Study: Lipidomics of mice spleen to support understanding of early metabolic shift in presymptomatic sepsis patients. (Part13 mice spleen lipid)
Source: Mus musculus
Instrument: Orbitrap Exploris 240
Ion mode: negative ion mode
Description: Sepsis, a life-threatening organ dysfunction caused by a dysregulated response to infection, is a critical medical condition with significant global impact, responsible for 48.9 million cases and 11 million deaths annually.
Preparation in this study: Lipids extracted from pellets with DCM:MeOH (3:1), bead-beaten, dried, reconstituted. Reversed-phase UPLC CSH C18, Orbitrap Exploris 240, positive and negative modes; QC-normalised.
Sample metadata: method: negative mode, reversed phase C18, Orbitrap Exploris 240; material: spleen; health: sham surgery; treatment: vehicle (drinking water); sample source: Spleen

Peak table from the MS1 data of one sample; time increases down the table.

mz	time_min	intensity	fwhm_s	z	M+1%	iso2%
785.092	3.35	2.0e5	4	1	65	-
717.105	3.35	1.8e5	3	1	72	46
261.892	3.35	1.5e5	27	-	-	-
671.099	3.35	1.3e5	3	1	55	-
805.992	3.35	1.2e5	3	1	67	86
787.065	3.36	1.8e5	3	1	64	57
797.962	3.36	1.6e5	4	1	48	48
795.964	3.36	1.3e5	3	1	70	-
229.874	3.36	1.1e5	31	-	-	-
492.109	3.38	1.5e5	10	1	26	82
621.111	3.43	5.6e5	4	1	45	30
630.007	3.43	2.9e5	3	1	43	68
640.036	3.43	2.1e5	4	1	42	65
581.140	3.43	1.3e5	5	1	55	-
341.049	3.44	2.7e5	30	-	-	-
734.016	3.45	3.4e5	5	1	38	-
670.116	3.45	1.6e5	4	-	-	-
754.073	3.45	1.5e5	3	1	45	-
1281.182	3.45	1.4e5	3	-	-	-
814.012	3.45	1.3e5	4	1	53	81
937.334	3.45	1.3e5	4	1	55	-
956.260	3.45	1.2e5	5	1	64	97
297.047	3.45	1.1e5	5	-	-	-
824.042	3.45	1.0e5	4	1	81	46
567.088	3.46	6.4e5	3	1	58	26
657.138	3.46	6.1e5	4	1	61	38
759.003	3.46	4.8e5	4	1	64	72
1277.186	3.46	3.5e5	3	1	115	87
203.087	3.46	3.3e5	4	-	-	-
769.032	3.46	3.2e5	4	1	55	60
1276.185	3.46	2.7e5	3	-	-	-
593.122	3.46	2.7e5	4	-	-	-
795.090	3.46	2.1e5	3	1	49	-
699.107	3.46	1.8e5	4	1	52	79
594.122	3.46	1.8e5	4	1	57	-
701.026	3.46	1.8e5	3	1	44	61
796.008	3.46	1.7e5	3	1	60	82
589.070	3.46	1.5e5	4	1	47	-
771.109	3.46	1.3e5	4	1	66	44
770.106	3.46	1.3e5	3	-	-	-
771.975	3.46	1.3e5	3	-	-	-
773.971	3.46	1.2e5	4	-	-	-
203.074	3.46	1.2e5	3	-	-	-
684.134	3.46	1.1e5	3	1	54	-
231.918	3.46	1.0e5	31	-	-	-
683.134	3.47	1.3e5	4	-	-	-
729.994	3.47	1.1e5	3	-	-	-
700.018	3.47	1.0e5	4	-	-	-
711.069	3.48	1.1e5	7	1	69	42
204.974	3.49	1.1e5	29	-	-	-
741.062	3.53	4.1e5	3	1	59	54
207.837	3.53	3.4e5	31	-	-	-
671.099	3.53	3.2e5	3	1	63	47
785.092	3.53	2.8e5	4	1	62	50
707.076	3.53	2.3e5	4	1	71	75
759.987	3.53	2.3e5	3	1	74	89
795.963	3.53	1.6e5	3	1	52	99
205.840	3.55	3.4e5	27	-	-	-
257.819	3.55	1.7e5	27	-	-	-
209.834	3.55	1.2e5	29	-	-	-
681.078	3.57	4.0e5	3	1	51	35
689.974	3.57	2.0e5	3	1	51	84
744.048	3.57	1.1e5	7	-	-	-
700.002	3.58	1.5e5	4	1	56	72
621.111	3.62	2.5e5	3	1	49	31
630.007	3.62	1.4e5	3	1	49	86
255.822	3.65	1.7e5	29	-	-	-
219.892	3.66	1.0e5	25	-	-	-
217.866	3.67	1.4e5	31	-	-	-
416.074	3.67	1.1e5	14	-	-	-
263.889	3.67	9.9e4	30	-	-	-
791.486	3.70	1.4e5	3	-	-	-
848.009	3.72	5.0e5	9	-	-	-
834.041	3.72	2.7e5	8	-	-	-
869.052	3.73	5.1e5	6	1	88	-
867.127	3.73	3.3e5	8	1	68	-
774.142	3.73	3.0e5	6	1	55	-
772.147	3.73	1.7e5	6	-	-	-
865.502	3.74	7.0e5	4	1	55	-
754.178	3.74	5.4e5	4	-	-	-
827.061	3.74	3.9e5	3	-	-	-
773.068	3.74	3.8e5	4	1	63	70
841.173	3.74	3.6e5	6	1	84	-
773.142	3.74	3.5e5	6	-	-	-
812.104	3.74	3.2e5	4	1	71	-
765.154	3.74	3.1e5	4	-	-	-
766.154	3.74	2.9e5	5	-	-	-
764.156	3.74	2.8e5	4	-	-	-
845.057	3.74	2.6e5	5	1	82	-
857.054	3.74	2.4e5	6	-	-	-
507.121	3.74	2.4e5	6	-	-	-
843.063	3.74	2.3e5	6	1	82	-
815.030	3.74	2.2e5	9	-	-	-
816.153	3.74	2.2e5	5	1	63	-
431.104	3.74	2.1e5	6	-	-	-
461.116	3.74	1.7e5	6	-	-	-
224.027	3.75	7.9e5	4	-	-	-
225.025	3.75	6.9e5	4	-	-	-
203.074	3.75	5.7e5	4	-	-	-
709.168	3.75	3.5e5	4	1	63	-
201.071	3.75	3.3e5	4	-	-	-
783.097	3.75	3.2e5	3	1	75	-
849.008	3.75	3.2e5	8	1	75	-
879.078	3.75	2.5e5	6	-	-	-
797.164	3.75	2.4e5	6	-	-	-
655.159	3.75	2.2e5	5	-	-	-
798.166	3.75	2.1e5	5	-	-	-
445.084	3.75	2.1e5	6	-	-	-
790.176	3.75	1.9e5	6	-	-	-
433.102	3.75	1.6e5	6	-	-	-
576.863	3.75	1.6e5	6	-	-	-
446.085	3.75	1.5e5	3	-	-	-
852.047	3.75	1.3e5	8	-	-	-
538.411	3.75	1.1e5	5	-	-	-
447.064	3.76	8.3e5	4	1	39	20
868.050	3.76	4.8e5	8	-	-	-
849.123	3.76	4.8e5	6	1	59	52
896.082	3.76	2.5e5	5	-	-	-
816.070	3.76	2.5e5	7	-	-	-
763.158	3.76	2.3e5	5	-	-	-
508.123	3.76	1.6e5	6	-	-	-
823.062	3.77	6.2e5	7	1	40	32
357.014	3.77	5.1e5	4	-	-	-
1463.234	3.77	3.0e5	6	1	62	-
815.153	3.77	2.8e5	6	-	-	-
878.077	3.77	2.6e5	6	-	-	-
841.069	3.77	2.2e5	7	1	75	-
645.130	3.78	4.2e5	5	1	59	86
843.148	3.78	2.9e5	8	1	69	-
771.146	3.78	2.7e5	6	-	-	-
817.070	3.78	2.4e5	6	-	-	-
871.048	3.78	2.3e5	8	1	62	-
1347.246	3.78	1.8e5	4	1	96	-
880.077	3.78	1.7e5	5	-	-	-
855.053	3.78	1.7e5	3	-	-	-
853.049	3.78	1.2e5	5	-	-	-
844.014	3.79	7.9e5	8	1	57	-
831.044	3.79	5.2e5	9	1	75	101
669.120	3.79	4.1e5	3	-	-	-
443.247	3.79	3.4e5	5	-	-	-
806.041	3.79	2.9e5	8	1	59	-
854.047	3.79	1.8e5	3	-	-	-
835.039	3.79	1.8e5	5	-	-	-
671.119	3.79	1.7e5	3	-	-	-
888.051	3.79	1.2e5	3	1	72	-
767.486	3.79	1.1e5	3	-	-	-
734.018	3.80	4.9e5	3	1	65	101
754.076	3.80	4.5e5	4	1	58	60
559.216	3.81	2.7e5	5	1	52	-
568.112	3.81	2.4e5	5	1	38	68
578.141	3.81	2.2e5	5	1	46	62
755.115	3.88	7.3e5	4	1	66	51
774.039	3.88	7.2e5	4	1	61	82
721.126	3.88	2.2e5	3	1	56	74
595.101	3.89	6.9e5	5	1	62	41
784.068	3.89	4.8e5	4	1	58	54
748.146	3.89	1.3e5	5	1	64	51
341.049	3.90	2.2e5	13	-	-	-
215.868	3.91	2.5e5	38	-	-	-
261.892	3.91	1.9e5	11	-	-	-
502.138	3.91	1.6e5	12	1	31	62
239.949	3.91	1.1e5	36	-	-	-
256.955	3.92	4.4e5	56	-	-	-
493.242	3.92	3.1e5	14	1	28	-
299.002	3.92	2.2e5	55	-	-	-
229.920	3.92	1.7e5	36	-	-	-
492.109	3.92	1.3e5	11	1	25	97
229.874	3.92	1.1e5	55	-	-	-
218.817	3.92	1.1e5	8	-	-	-
231.917	3.92	1.1e5	54	-	-	-
204.974	3.92	1.0e5	38	-	-	-
219.845	3.93	5.8e5	55	-	-	-
841.502	3.93	4.5e5	4	1	55	17
715.126	3.94	4.4e5	5	1	68	57
783.113	3.94	1.8e5	4	1	56	32
831.094	3.96	1.7e5	5	1	61	47
867.517	4.01	2.0e5	4	1	60	-
448.099	4.02	3.3e5	5	1	26	15
671.098	4.02	3.3e5	4	1	69	46
454.134	4.02	3.0e5	4	1	22	59
402.163	4.02	2.6e5	4	1	23	25
519.103	4.02	2.3e5	5	1	38	21
219.892	4.02	2.2e5	9	-	-	-
297.047	4.02	2.2e5	10	1	24	-
221.889	4.02	2.0e5	7	-	-	-
249.978	4.02	1.7e5	58	-	-	-
384.196	4.02	1.4e5	4	1	22	-
491.359	4.02	1.0e5	4	-	-	-
731.066	4.03	5.3e5	4	1	60	52
803.103	4.03	5.2e5	4	1	70	79
641.107	4.03	4.6e5	4	1	50	41
505.051	4.03	3.7e5	4	1	47	32
412.192	4.03	3.0e5	5	1	27	-
685.151	4.03	2.8e5	4	1	56	42
667.141	4.03	2.6e5	5	-	-	-
383.189	4.03	2.5e5	5	-	-	-
495.221	4.03	1.9e5	5	1	27	-
421.226	4.03	1.7e5	5	-	-	-
504.115	4.03	1.5e5	5	1	30	70
849.111	4.03	1.5e5	4	1	78	60
